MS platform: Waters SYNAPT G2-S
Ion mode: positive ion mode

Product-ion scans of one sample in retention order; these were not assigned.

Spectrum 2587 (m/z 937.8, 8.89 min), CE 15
583.1 / 86%
775.8 / 71%
842.4 / 74%
915.4 / 59%
926.6 / 62%
931.5 / 59%
933.7 / 100%
936.0 / 93%
937.9 / 63%
937.9 / 58%

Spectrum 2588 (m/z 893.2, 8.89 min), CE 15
84.1 / 68%
120.1 / 78%
129.1 / 100%
717.4 / 83%
847.3 / 68%
862.9 / 68%
879.6 / 94%
893.0 / 69%
893.0 / 91%
893.5 / 83%

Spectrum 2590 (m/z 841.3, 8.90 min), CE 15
86.1 / 37%
120.1 / 54%
129.1 / 81%
699.4 / 38%
754.7 / 40%
767.8 / 63%
820.6 / 43%
828.0 / 48%
839.3 / 39%
839.4 / 100%

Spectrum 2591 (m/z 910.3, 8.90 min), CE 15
715.6 / 61%
761.4 / 100%
842.6 / 39%
848.3 / 72%
851.2 / 33%
857.4 / 34%
883.5 / 39%
891.8 / 35%
910.0 / 57%
910.2 / 35%

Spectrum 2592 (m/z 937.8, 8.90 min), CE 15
747.7 / 79%
880.3 / 56%
886.9 / 62%
902.1 / 72%
904.6 / 48%
912.6 / 53%
925.7 / 68%
927.6 / 100%
929.8 / 50%
937.7 / 58%

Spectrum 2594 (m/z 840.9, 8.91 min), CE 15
50.9 / 67%
70.9 / 57%
72.3 / 65%
90.9 / 70%
95.7 / 72%
133.1 / 69%
158.6 / 74%
805.0 / 63%
816.7 / 100%
834.9 / 60%

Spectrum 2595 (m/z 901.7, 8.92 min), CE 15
79.3 / 76%
786.9 / 80%
813.6 / 74%
814.7 / 85%
819.2 / 87%
829.4 / 100%
841.1 / 70%
883.4 / 69%
894.9 / 70%
898.5 / 97%

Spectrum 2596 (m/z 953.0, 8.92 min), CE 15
86.1 / 38%
894.1 / 52%
896.9 / 39%
928.4 / 39%
931.3 / 54%
936.6 / 52%
940.8 / 44%
953.0 / 38%
953.1 / 65%
953.4 / 100%

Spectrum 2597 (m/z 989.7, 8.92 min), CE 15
192.8 / 86%
875.7 / 47%
887.2 / 80%
922.0 / 45%
946.1 / 45%
948.4 / 59%
974.3 / 90%
980.5 / 100%
987.7 / 43%
989.7 / 55%

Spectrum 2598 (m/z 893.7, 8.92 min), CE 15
119.1 / 52%
142.2 / 57%
750.4 / 86%
755.7 / 94%
869.9 / 57%
891.8 / 66%
893.7 / 100%
893.8 / 95%
893.9 / 65%
894.1 / 83%

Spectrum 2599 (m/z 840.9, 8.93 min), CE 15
120.1 / 62%
129.1 / 100%
717.4 / 63%
731.9 / 51%
803.1 / 62%
803.7 / 81%
805.2 / 64%
815.3 / 59%
826.2 / 71%
831.1 / 52%

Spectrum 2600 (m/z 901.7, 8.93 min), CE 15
744.7 / 51%
797.6 / 43%
804.6 / 43%
811.4 / 46%
861.0 / 49%
861.3 / 64%
873.4 / 46%
883.7 / 69%
889.3 / 54%
898.9 / 100%

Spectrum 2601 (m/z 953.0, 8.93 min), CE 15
790.2 / 55%
791.5 / 64%
877.9 / 82%
889.9 / 82%
894.0 / 58%
924.1 / 66%
933.7 / 81%
953.0 / 68%
953.2 / 67%
953.4 / 100%

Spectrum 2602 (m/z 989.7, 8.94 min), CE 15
939.7 / 74%
950.1 / 88%
972.9 / 96%
981.4 / 72%
985.0 / 80%
985.9 / 85%
987.7 / 100%
989.6 / 75%
989.7 / 89%
990.0 / 85%

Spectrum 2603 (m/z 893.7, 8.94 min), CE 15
129.1 / 45%
194.1 / 64%
761.9 / 95%
799.0 / 51%
850.8 / 69%
855.0 / 47%
880.4 / 100%
893.6 / 44%
893.9 / 55%
894.0 / 72%

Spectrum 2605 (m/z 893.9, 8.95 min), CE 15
52.2 / 76%
52.9 / 61%
101.9 / 61%
231.8 / 69%
504.8 / 59%
755.5 / 63%
825.0 / 69%
860.0 / 100%
876.5 / 67%
880.3 / 71%

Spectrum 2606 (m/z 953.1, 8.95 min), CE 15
56.2 / 45%
104.5 / 74%
177.6 / 64%
754.9 / 46%
883.2 / 61%
937.8 / 50%
951.0 / 56%
953.3 / 67%
953.4 / 57%
953.5 / 100%

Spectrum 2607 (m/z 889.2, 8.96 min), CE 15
129.1 / 71%
164.8 / 100%
682.6 / 68%
782.6 / 67%
812.2 / 71%
817.9 / 60%
836.5 / 57%
852.8 / 73%
854.4 / 76%
870.7 / 78%

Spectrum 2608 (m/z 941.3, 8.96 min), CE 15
799.8 / 59%
805.6 / 64%
821.3 / 77%
851.9 / 80%
861.8 / 57%
882.0 / 83%
919.7 / 82%
935.4 / 85%
936.7 / 94%
937.5 / 100%

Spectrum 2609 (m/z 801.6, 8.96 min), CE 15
86.1 / 87%
136.1 / 59%
646.5 / 100%
726.6 / 70%
737.9 / 90%
741.4 / 66%
743.5 / 100%
790.3 / 55%
792.0 / 58%
801.7 / 79%

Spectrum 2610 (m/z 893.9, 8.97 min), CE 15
129.1 / 76%
795.6 / 85%
854.8 / 82%
864.0 / 72%
870.2 / 72%
887.6 / 87%
891.2 / 100%
893.6 / 73%
893.9 / 92%
893.9 / 96%

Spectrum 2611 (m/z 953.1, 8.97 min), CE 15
183.0 / 100%
948.8 / 54%
950.9 / 73%
952.8 / 56%
953.0 / 74%
953.2 / 91%
953.3 / 61%
953.3 / 70%
953.4 / 60%
953.5 / 71%

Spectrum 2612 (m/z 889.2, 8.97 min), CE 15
136.1 / 69%
768.8 / 77%
775.9 / 100%
782.3 / 78%
784.8 / 95%
846.5 / 85%
856.4 / 87%
867.8 / 80%
878.3 / 80%
883.9 / 69%

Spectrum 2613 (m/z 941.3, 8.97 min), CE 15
800.6 / 71%
808.0 / 82%
847.3 / 73%
864.8 / 74%
869.8 / 71%
890.0 / 70%
905.0 / 77%
908.4 / 88%
929.5 / 88%
939.8 / 100%

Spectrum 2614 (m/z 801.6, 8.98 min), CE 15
120.1 / 66%
129.1 / 63%
699.5 / 39%
724.1 / 69%
757.1 / 42%
758.6 / 41%
771.0 / 48%
784.4 / 100%
784.8 / 49%
801.2 / 60%

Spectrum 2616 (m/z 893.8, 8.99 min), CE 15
67.6 / 74%
79.6 / 75%
755.6 / 81%
770.6 / 97%
832.4 / 83%
860.0 / 100%
864.2 / 79%
886.0 / 85%
889.3 / 78%
889.4 / 91%

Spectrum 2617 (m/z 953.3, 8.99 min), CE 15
81.1 / 49%
708.8 / 41%
893.6 / 46%
917.3 / 35%
934.1 / 37%
940.8 / 37%
953.2 / 100%
953.2 / 88%
953.4 / 51%
953.4 / 66%

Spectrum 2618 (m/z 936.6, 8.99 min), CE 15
267.0 / 55%
784.8 / 73%
815.5 / 58%
847.9 / 64%
861.1 / 71%
877.5 / 61%
915.8 / 59%
918.6 / 64%
928.0 / 100%
936.6 / 87%

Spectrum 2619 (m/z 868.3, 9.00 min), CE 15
120.1 / 47%
156.5 / 100%
600.7 / 54%
701.7 / 43%
744.8 / 47%
767.6 / 45%
801.1 / 82%
807.3 / 51%
832.3 / 72%
855.8 / 64%

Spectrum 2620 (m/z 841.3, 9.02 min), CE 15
84.1 / 53%
120.1 / 87%
129.1 / 94%
717.4 / 56%
805.7 / 54%
813.8 / 100%
820.3 / 65%
828.7 / 70%
838.3 / 73%
841.6 / 52%

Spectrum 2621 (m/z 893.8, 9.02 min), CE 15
717.9 / 35%
783.6 / 48%
861.1 / 58%
882.2 / 39%
886.3 / 53%
890.5 / 35%
891.0 / 47%
893.9 / 68%
894.1 / 59%
894.2 / 100%

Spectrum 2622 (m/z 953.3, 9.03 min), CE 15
896.5 / 48%
934.7 / 35%
938.7 / 39%
941.6 / 35%
948.5 / 37%
950.0 / 37%
953.4 / 34%
953.5 / 100%
953.5 / 49%
953.6 / 49%

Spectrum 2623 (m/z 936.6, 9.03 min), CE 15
859.9 / 58%
861.9 / 47%
865.8 / 54%
873.2 / 60%
883.5 / 100%
904.6 / 69%
924.8 / 71%
926.6 / 50%
933.1 / 54%
936.6 / 39%

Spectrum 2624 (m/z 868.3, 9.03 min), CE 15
632.4 / 44%
680.1 / 41%
687.0 / 52%
761.2 / 51%
818.2 / 45%
828.9 / 55%
834.9 / 100%
862.7 / 67%
868.2 / 61%
868.3 / 74%

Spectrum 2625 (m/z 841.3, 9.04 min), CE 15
84.1 / 76%
86.1 / 65%
129.1 / 98%
680.0 / 59%
717.4 / 56%
747.7 / 65%
801.6 / 100%
828.3 / 88%
837.3 / 78%
841.6 / 98%

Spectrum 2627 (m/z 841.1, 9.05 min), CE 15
56.5 / 59%
71.4 / 62%
73.1 / 100%
92.9 / 68%
120.1 / 56%
226.8 / 58%
798.6 / 81%
821.3 / 62%
831.1 / 56%
836.2 / 74%

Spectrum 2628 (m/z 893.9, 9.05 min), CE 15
82.7 / 56%
129.1 / 89%
221.5 / 72%
881.9 / 59%
889.4 / 100%
892.1 / 63%
893.8 / 63%
893.9 / 69%
894.0 / 54%
894.1 / 62%

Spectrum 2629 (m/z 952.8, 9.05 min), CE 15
752.9 / 76%
836.0 / 78%
853.3 / 95%
895.5 / 100%
930.6 / 85%
943.5 / 84%
947.8 / 96%
947.9 / 79%
952.4 / 79%
952.5 / 88%

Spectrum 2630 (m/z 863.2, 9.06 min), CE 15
729.4 / 77%
737.0 / 58%
747.6 / 60%
780.5 / 63%
790.7 / 100%
809.6 / 56%
822.6 / 61%
839.8 / 68%
856.5 / 65%
857.4 / 62%

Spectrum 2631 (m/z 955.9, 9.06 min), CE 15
846.0 / 30%
888.3 / 40%
908.5 / 33%
914.9 / 33%
918.6 / 30%
931.8 / 31%
933.3 / 41%
952.2 / 29%
954.3 / 37%
955.8 / 100%

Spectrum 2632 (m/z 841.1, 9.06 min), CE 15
84.1 / 50%
86.1 / 44%
129.1 / 50%
793.0 / 45%
803.6 / 52%
815.3 / 42%
820.7 / 56%
827.9 / 60%
839.0 / 84%
841.4 / 100%

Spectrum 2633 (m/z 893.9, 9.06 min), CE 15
799.4 / 61%
862.4 / 89%
863.9 / 70%
891.1 / 61%
891.9 / 75%
893.7 / 84%
893.9 / 97%
893.9 / 85%
894.2 / 100%
894.3 / 59%

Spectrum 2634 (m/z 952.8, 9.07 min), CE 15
810.7 / 100%
833.0 / 62%
855.8 / 68%
858.4 / 65%
895.0 / 60%
926.7 / 60%
939.4 / 71%
941.0 / 62%
943.7 / 85%
952.5 / 67%

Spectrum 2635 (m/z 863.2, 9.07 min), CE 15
685.7 / 33%
734.8 / 36%
752.3 / 34%
757.7 / 37%
793.9 / 31%
819.7 / 87%
826.3 / 61%
834.6 / 100%
838.3 / 56%
839.8 / 32%

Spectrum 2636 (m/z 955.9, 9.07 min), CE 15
830.4 / 52%
846.9 / 69%
856.3 / 49%
858.9 / 57%
892.5 / 91%
916.1 / 55%
941.9 / 65%
941.9 / 49%
950.9 / 100%
956.1 / 86%

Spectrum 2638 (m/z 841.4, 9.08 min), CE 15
52.1 / 69%
57.8 / 68%
71.0 / 75%
206.5 / 100%
278.1 / 84%
490.4 / 91%
747.9 / 83%
819.2 / 73%
825.6 / 76%
835.5 / 95%

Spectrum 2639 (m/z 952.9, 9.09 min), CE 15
831.0 / 45%
847.8 / 61%
859.2 / 56%
885.2 / 49%
901.4 / 45%
940.0 / 100%
944.3 / 68%
948.2 / 54%
953.1 / 55%
953.3 / 45%

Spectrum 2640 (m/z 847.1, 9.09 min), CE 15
129.1 / 43%
740.2 / 53%
822.4 / 47%
826.1 / 48%
837.9 / 81%
839.6 / 45%
843.0 / 58%
844.3 / 100%
845.0 / 49%
845.5 / 47%

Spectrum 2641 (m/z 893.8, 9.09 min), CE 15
753.3 / 72%
798.6 / 72%
800.5 / 92%
815.3 / 71%
865.1 / 81%
870.5 / 69%
877.6 / 72%
878.6 / 99%
892.2 / 98%
894.2 / 100%

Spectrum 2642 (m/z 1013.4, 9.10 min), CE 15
890.3 / 50%
914.3 / 44%
916.1 / 46%
928.9 / 50%
930.8 / 48%
999.6 / 55%
1001.5 / 62%
1009.5 / 100%
1013.6 / 57%
1013.8 / 91%

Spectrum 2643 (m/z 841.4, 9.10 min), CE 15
120.1 / 43%
129.1 / 56%
318.7 / 79%
699.2 / 100%
781.0 / 98%
787.9 / 34%
810.7 / 36%
816.6 / 41%
818.7 / 40%
837.5 / 64%

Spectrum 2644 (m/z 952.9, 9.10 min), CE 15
175.6 / 100%
227.6 / 99%
940.3 / 66%
947.8 / 91%
949.2 / 90%
953.0 / 69%
953.1 / 90%
953.2 / 75%
953.2 / 67%
953.3 / 71%

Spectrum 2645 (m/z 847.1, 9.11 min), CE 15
84.1 / 55%
120.1 / 68%
129.1 / 69%
636.2 / 67%
785.7 / 61%
798.9 / 79%
822.1 / 60%
825.7 / 55%
835.0 / 100%
843.6 / 53%

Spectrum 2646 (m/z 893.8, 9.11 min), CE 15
86.1 / 33%
129.1 / 42%
717.4 / 32%
883.1 / 32%
883.7 / 50%
885.2 / 37%
891.5 / 31%
894.0 / 100%
894.0 / 39%
894.2 / 41%

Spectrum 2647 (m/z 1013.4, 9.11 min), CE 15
671.6 / 52%
896.1 / 87%
899.4 / 100%
957.6 / 53%
991.4 / 88%
991.7 / 75%
993.3 / 54%
997.8 / 53%
1013.5 / 51%
1013.8 / 55%

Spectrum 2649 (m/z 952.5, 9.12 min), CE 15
71.4 / 70%
829.6 / 81%
839.5 / 97%
841.0 / 70%
881.7 / 82%
924.3 / 85%
924.8 / 88%
936.9 / 72%
946.8 / 74%
949.4 / 100%

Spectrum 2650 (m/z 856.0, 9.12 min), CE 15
70.1 / 45%
136.5 / 48%
701.0 / 81%
743.2 / 51%
791.6 / 99%
792.9 / 100%
832.8 / 53%
843.1 / 51%
848.6 / 46%
856.0 / 51%

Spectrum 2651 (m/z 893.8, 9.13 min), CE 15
120.1 / 100%
129.1 / 86%
150.6 / 94%
858.5 / 90%
858.6 / 93%
868.7 / 93%
877.7 / 97%
880.6 / 89%
889.7 / 90%
890.7 / 87%

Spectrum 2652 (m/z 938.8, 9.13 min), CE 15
95.6 / 100%
839.7 / 69%
894.2 / 61%
928.6 / 65%
931.3 / 45%
932.4 / 48%
936.9 / 77%
938.5 / 45%
938.6 / 45%
939.0 / 42%

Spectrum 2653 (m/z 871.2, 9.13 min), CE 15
120.1 / 50%
185.7 / 63%
568.5 / 65%
634.8 / 50%
768.4 / 48%
821.9 / 50%
831.8 / 57%
853.2 / 61%
864.4 / 100%
869.7 / 49%

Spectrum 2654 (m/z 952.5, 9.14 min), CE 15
817.9 / 57%
847.3 / 60%
931.5 / 83%
934.1 / 54%
938.5 / 69%
944.3 / 59%
945.0 / 69%
952.2 / 100%
952.3 / 77%
952.7 / 78%

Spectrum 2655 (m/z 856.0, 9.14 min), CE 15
86.1 / 72%
120.1 / 91%
745.4 / 69%
762.9 / 100%
779.0 / 68%
781.9 / 64%
798.3 / 65%
817.4 / 73%
844.0 / 83%
850.3 / 65%

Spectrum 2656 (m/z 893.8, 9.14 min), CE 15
86.1 / 48%
129.1 / 33%
721.9 / 62%
774.5 / 31%
852.4 / 35%
888.4 / 45%
891.9 / 30%
893.9 / 100%
894.0 / 74%
894.0 / 66%

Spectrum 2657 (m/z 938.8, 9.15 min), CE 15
813.5 / 56%
852.8 / 91%
855.4 / 83%
864.7 / 96%
867.4 / 99%
874.8 / 100%
884.9 / 54%
888.8 / 92%
908.4 / 59%
939.1 / 66%

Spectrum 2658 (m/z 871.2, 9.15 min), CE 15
86.1 / 65%
136.1 / 100%
672.4 / 55%
679.4 / 62%
686.0 / 62%
816.5 / 55%
852.0 / 62%
867.2 / 71%
868.4 / 79%
868.7 / 64%

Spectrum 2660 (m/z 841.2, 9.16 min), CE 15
50.5 / 66%
50.5 / 78%
54.3 / 100%
63.4 / 63%
68.0 / 92%
68.1 / 61%
72.1 / 57%
81.8 / 57%
157.7 / 60%
823.9 / 72%

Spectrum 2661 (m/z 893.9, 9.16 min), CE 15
89.2 / 46%
120.3 / 100%
132.3 / 71%
857.1 / 37%
858.4 / 56%
869.7 / 41%
871.5 / 38%
878.4 / 60%
893.9 / 36%
894.1 / 50%

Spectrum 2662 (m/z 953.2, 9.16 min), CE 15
937.4 / 38%
940.8 / 37%
953.2 / 36%
953.2 / 41%
953.2 / 100%
953.3 / 52%
953.4 / 78%
953.4 / 54%
953.5 / 45%
953.6 / 51%

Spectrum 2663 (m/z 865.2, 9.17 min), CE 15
120.1 / 85%
724.7 / 59%
731.8 / 100%
771.7 / 72%
781.6 / 71%
805.7 / 82%
810.4 / 88%
829.7 / 60%
832.1 / 61%
849.4 / 67%

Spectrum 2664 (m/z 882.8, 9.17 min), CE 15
120.1 / 60%
202.9 / 99%
666.3 / 66%
766.2 / 83%
808.9 / 64%
865.1 / 60%
871.4 / 72%
875.7 / 60%
882.5 / 66%
882.7 / 100%

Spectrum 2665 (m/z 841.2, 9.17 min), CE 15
120.1 / 83%
692.9 / 62%
715.9 / 100%
729.4 / 72%
737.4 / 72%
801.2 / 79%
809.5 / 68%
821.3 / 84%
830.4 / 77%
831.0 / 63%

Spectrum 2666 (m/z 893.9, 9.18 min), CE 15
105.1 / 59%
798.4 / 55%
816.9 / 49%
871.6 / 60%
872.3 / 51%
879.9 / 50%
887.4 / 53%
893.8 / 100%
893.9 / 49%
894.0 / 54%

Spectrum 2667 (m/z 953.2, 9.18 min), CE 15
771.2 / 100%
824.5 / 53%
926.1 / 60%
932.8 / 68%
949.0 / 52%
949.9 / 86%
953.3 / 77%
953.3 / 64%
953.4 / 100%
953.5 / 83%

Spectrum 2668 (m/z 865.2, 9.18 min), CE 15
120.1 / 56%
182.8 / 100%
746.3 / 50%
751.8 / 37%
774.7 / 47%
790.6 / 49%
836.2 / 82%
841.6 / 43%
843.0 / 38%
844.3 / 93%

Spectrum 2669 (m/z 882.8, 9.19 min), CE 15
129.1 / 64%
692.1 / 100%
762.0 / 52%
783.9 / 84%
793.8 / 58%
830.3 / 53%
832.3 / 47%
864.7 / 49%
870.3 / 84%
880.5 / 58%

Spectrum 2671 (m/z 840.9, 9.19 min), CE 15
79.7 / 62%
104.6 / 62%
129.1 / 63%
510.2 / 69%
773.4 / 77%
780.9 / 100%
797.7 / 89%
802.7 / 94%
808.1 / 69%
820.2 / 99%

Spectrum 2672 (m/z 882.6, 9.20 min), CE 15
780.9 / 60%
789.3 / 75%
812.0 / 92%
817.2 / 79%
832.3 / 67%
838.4 / 100%
849.3 / 73%
864.4 / 58%
873.2 / 61%
878.1 / 78%

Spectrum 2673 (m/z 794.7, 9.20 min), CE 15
96.1 / 100%
129.1 / 89%
676.4 / 63%
712.0 / 81%
765.8 / 72%
784.4 / 73%
787.5 / 68%
789.6 / 82%
790.8 / 63%
792.7 / 87%

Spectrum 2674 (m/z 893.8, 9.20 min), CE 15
104.9 / 57%
120.1 / 55%
792.1 / 74%
806.4 / 58%
821.0 / 100%
838.4 / 65%
876.7 / 65%
889.1 / 53%
889.7 / 58%
894.0 / 79%

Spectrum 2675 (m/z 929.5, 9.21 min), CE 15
840.0 / 49%
852.9 / 78%
885.8 / 100%
903.7 / 52%
908.8 / 30%
915.3 / 38%
923.6 / 57%
925.5 / 40%
927.1 / 32%
929.5 / 34%

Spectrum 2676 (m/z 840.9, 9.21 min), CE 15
84.1 / 78%
86.1 / 76%
105.8 / 59%
129.1 / 100%
201.2 / 73%
789.3 / 57%
818.1 / 62%
826.4 / 56%
830.6 / 50%
841.2 / 52%

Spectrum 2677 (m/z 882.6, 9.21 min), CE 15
691.5 / 40%
712.1 / 33%
774.3 / 44%
794.2 / 27%
800.0 / 100%
832.7 / 28%
835.1 / 31%
861.2 / 38%
877.7 / 47%
879.4 / 25%

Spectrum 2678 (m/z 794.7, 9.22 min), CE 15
84.1 / 48%
86.1 / 51%
129.1 / 100%
730.7 / 57%
736.3 / 59%
765.8 / 60%
769.2 / 44%
779.6 / 53%
790.4 / 47%
794.9 / 49%

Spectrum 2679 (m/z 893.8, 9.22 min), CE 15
129.1 / 43%
303.1 / 52%
684.0 / 40%
823.6 / 34%
883.1 / 49%
883.2 / 35%
893.4 / 35%
893.8 / 36%
893.8 / 100%
893.9 / 35%

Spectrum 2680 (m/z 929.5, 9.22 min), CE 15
129.1 / 27%
803.5 / 61%
805.1 / 29%
816.9 / 37%
842.8 / 28%
862.2 / 36%
912.4 / 34%
913.6 / 34%
924.2 / 100%
929.3 / 32%

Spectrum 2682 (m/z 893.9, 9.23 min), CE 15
50.9 / 49%
57.7 / 51%
749.1 / 49%
784.6 / 54%
826.8 / 49%
842.1 / 56%
851.7 / 68%
861.3 / 56%
887.6 / 55%
887.9 / 100%

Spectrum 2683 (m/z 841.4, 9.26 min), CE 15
86.1 / 59%
110.1 / 52%
129.1 / 67%
767.4 / 70%
805.7 / 79%
819.3 / 93%
824.0 / 100%
824.7 / 52%
825.1 / 67%
835.8 / 59%

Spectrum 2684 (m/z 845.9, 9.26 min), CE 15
120.1 / 41%
678.3 / 57%
708.6 / 62%
757.3 / 44%
777.3 / 100%
830.6 / 43%
832.2 / 49%
841.3 / 45%
842.3 / 88%
842.3 / 50%

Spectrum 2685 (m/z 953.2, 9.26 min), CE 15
682.1 / 44%
871.5 / 35%
899.6 / 39%
923.7 / 29%
935.7 / 35%
953.3 / 32%
953.3 / 66%
953.4 / 79%
953.4 / 100%
953.5 / 42%

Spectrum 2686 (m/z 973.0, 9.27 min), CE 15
763.8 / 100%
788.9 / 50%
818.0 / 55%
840.9 / 55%
946.9 / 61%
948.2 / 81%
960.9 / 51%
969.3 / 61%
971.1 / 53%
973.2 / 58%

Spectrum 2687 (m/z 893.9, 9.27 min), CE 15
129.1 / 41%
816.6 / 65%
824.5 / 31%
829.8 / 31%
883.1 / 100%
883.5 / 33%
885.8 / 49%
891.5 / 30%
893.5 / 43%
893.7 / 30%

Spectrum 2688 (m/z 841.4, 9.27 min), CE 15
86.1 / 65%
129.1 / 100%
746.0 / 53%
768.4 / 59%
814.1 / 78%
824.5 / 54%
826.7 / 53%
831.5 / 60%
831.8 / 65%
841.5 / 57%

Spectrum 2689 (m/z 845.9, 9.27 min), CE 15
633.9 / 57%
685.2 / 66%
715.1 / 62%
735.0 / 52%
756.5 / 100%
784.9 / 53%
827.8 / 52%
828.7 / 63%
833.6 / 80%
845.7 / 62%

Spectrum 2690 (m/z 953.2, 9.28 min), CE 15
84.1 / 50%
860.0 / 44%
862.2 / 47%
870.8 / 59%
911.6 / 62%
928.1 / 83%
941.3 / 63%
942.1 / 69%
948.9 / 56%
953.2 / 100%

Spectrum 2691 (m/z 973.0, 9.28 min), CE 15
757.2 / 45%
760.6 / 48%
765.7 / 38%
799.1 / 78%
922.4 / 40%
937.8 / 77%
951.2 / 39%
956.3 / 59%
960.0 / 68%
971.4 / 100%

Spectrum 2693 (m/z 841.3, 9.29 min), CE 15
54.7 / 79%
55.1 / 97%
65.5 / 75%
241.5 / 75%
715.1 / 90%
766.2 / 100%
771.6 / 74%
807.9 / 83%
816.8 / 80%
829.8 / 85%

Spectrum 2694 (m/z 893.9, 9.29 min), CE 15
775.5 / 30%
778.2 / 29%
851.0 / 30%
864.2 / 48%
864.2 / 29%
869.9 / 33%
872.5 / 57%
883.2 / 28%
893.8 / 100%
894.2 / 34%

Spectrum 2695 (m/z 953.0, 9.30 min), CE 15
103.6 / 100%
116.1 / 60%
808.1 / 51%
873.6 / 44%
876.5 / 40%
891.8 / 44%
923.6 / 34%
924.4 / 61%
953.3 / 54%
953.4 / 47%

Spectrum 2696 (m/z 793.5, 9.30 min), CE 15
74.0 / 31%
84.1 / 41%
109.6 / 100%
120.1 / 28%
129.1 / 43%
609.5 / 30%
717.4 / 33%
734.3 / 32%
739.0 / 39%
784.1 / 28%

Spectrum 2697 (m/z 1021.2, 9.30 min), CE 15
885.3 / 34%
937.2 / 36%
968.4 / 38%
1007.6 / 41%
1018.5 / 57%
1021.3 / 100%
1021.4 / 45%
1021.5 / 44%
1021.6 / 93%
1021.6 / 96%

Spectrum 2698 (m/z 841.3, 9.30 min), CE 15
86.1 / 47%
136.1 / 43%
167.5 / 100%
790.3 / 55%
795.7 / 54%
796.4 / 76%
804.0 / 45%
817.9 / 43%
822.3 / 52%
839.3 / 73%

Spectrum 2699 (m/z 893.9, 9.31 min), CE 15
117.6 / 100%
814.3 / 41%
873.5 / 54%
877.8 / 49%
883.1 / 45%
884.7 / 45%
886.6 / 43%
893.6 / 49%
893.9 / 57%
894.2 / 83%

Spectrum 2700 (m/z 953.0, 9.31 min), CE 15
762.9 / 46%
897.5 / 25%
905.4 / 25%
941.6 / 49%
948.1 / 28%
950.7 / 26%
953.0 / 35%
953.2 / 45%
953.3 / 33%
953.4 / 100%

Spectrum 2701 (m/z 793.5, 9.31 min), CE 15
86.1 / 64%
120.1 / 100%
129.1 / 96%
471.7 / 62%
735.8 / 64%
739.6 / 75%
740.7 / 70%
756.3 / 91%
759.7 / 78%
772.4 / 86%

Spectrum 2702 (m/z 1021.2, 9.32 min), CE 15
923.6 / 46%
986.9 / 39%
993.5 / 44%
1005.0 / 52%
1019.1 / 46%
1019.6 / 68%
1021.3 / 75%
1021.4 / 57%
1021.5 / 100%
1021.6 / 43%

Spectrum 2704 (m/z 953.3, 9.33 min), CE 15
770.2 / 81%
828.4 / 80%
845.4 / 83%
857.8 / 81%
895.3 / 81%
907.6 / 81%
915.6 / 100%
918.7 / 79%
923.5 / 86%
936.4 / 97%

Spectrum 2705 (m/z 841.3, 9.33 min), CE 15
86.1 / 77%
136.1 / 59%
769.8 / 60%
781.3 / 81%
814.2 / 91%
825.0 / 100%
830.9 / 58%
832.6 / 61%
838.3 / 70%
841.4 / 67%

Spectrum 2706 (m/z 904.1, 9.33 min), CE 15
97.9 / 71%
106.3 / 49%
333.1 / 25%
771.9 / 31%
859.7 / 26%
863.3 / 26%
886.2 / 100%
888.8 / 41%
899.7 / 27%
901.2 / 29%

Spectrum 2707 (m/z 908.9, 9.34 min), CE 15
787.9 / 54%
821.0 / 60%
832.9 / 69%
860.3 / 44%
872.3 / 100%
872.8 / 52%
894.1 / 73%
901.6 / 45%
902.7 / 46%
904.8 / 63%

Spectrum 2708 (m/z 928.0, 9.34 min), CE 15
713.3 / 62%
848.4 / 100%
882.7 / 81%
886.7 / 75%
903.1 / 64%
906.9 / 52%
910.0 / 75%
919.6 / 52%
923.9 / 58%
925.9 / 55%

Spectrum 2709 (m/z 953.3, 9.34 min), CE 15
106.2 / 100%
798.0 / 80%
923.2 / 64%
936.9 / 97%
941.1 / 55%
946.5 / 58%
951.4 / 56%
953.3 / 82%
953.4 / 55%
953.6 / 90%

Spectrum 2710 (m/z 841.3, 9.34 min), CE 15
84.1 / 100%
129.1 / 93%
260.9 / 82%
745.7 / 96%
818.1 / 80%
829.0 / 71%
829.3 / 78%
838.1 / 79%
839.5 / 81%
841.7 / 95%

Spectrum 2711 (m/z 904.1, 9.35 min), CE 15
113.0 / 100%
737.0 / 64%
760.4 / 67%
809.1 / 60%
850.1 / 58%
880.7 / 67%
886.5 / 74%
892.1 / 65%
897.1 / 80%
901.5 / 63%

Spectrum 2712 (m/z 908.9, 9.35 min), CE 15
68.8 / 100%
200.4 / 54%
742.9 / 46%
760.2 / 34%
856.9 / 48%
877.5 / 35%
881.5 / 69%
883.9 / 45%
898.0 / 35%
907.3 / 37%

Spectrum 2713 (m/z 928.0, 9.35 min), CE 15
697.8 / 90%
760.7 / 100%
764.9 / 79%
772.8 / 92%
789.3 / 100%
861.4 / 89%
887.0 / 90%
909.1 / 81%
920.7 / 94%
922.1 / 88%

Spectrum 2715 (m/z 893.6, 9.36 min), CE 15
96.0 / 63%
468.5 / 71%
549.8 / 62%
784.1 / 69%
838.3 / 63%
859.9 / 75%
878.5 / 62%
888.8 / 100%
890.9 / 61%
893.7 / 86%

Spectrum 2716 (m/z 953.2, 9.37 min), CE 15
86.0 / 85%
769.8 / 67%
919.1 / 77%
931.8 / 92%
934.2 / 83%
950.7 / 94%
952.9 / 94%
953.2 / 58%
953.2 / 67%
953.6 / 100%

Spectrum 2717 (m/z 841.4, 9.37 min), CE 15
717.5 / 95%
780.2 / 80%
782.4 / 94%
813.3 / 61%
815.0 / 63%
825.0 / 100%
825.9 / 67%
829.5 / 62%
831.3 / 90%
841.8 / 73%
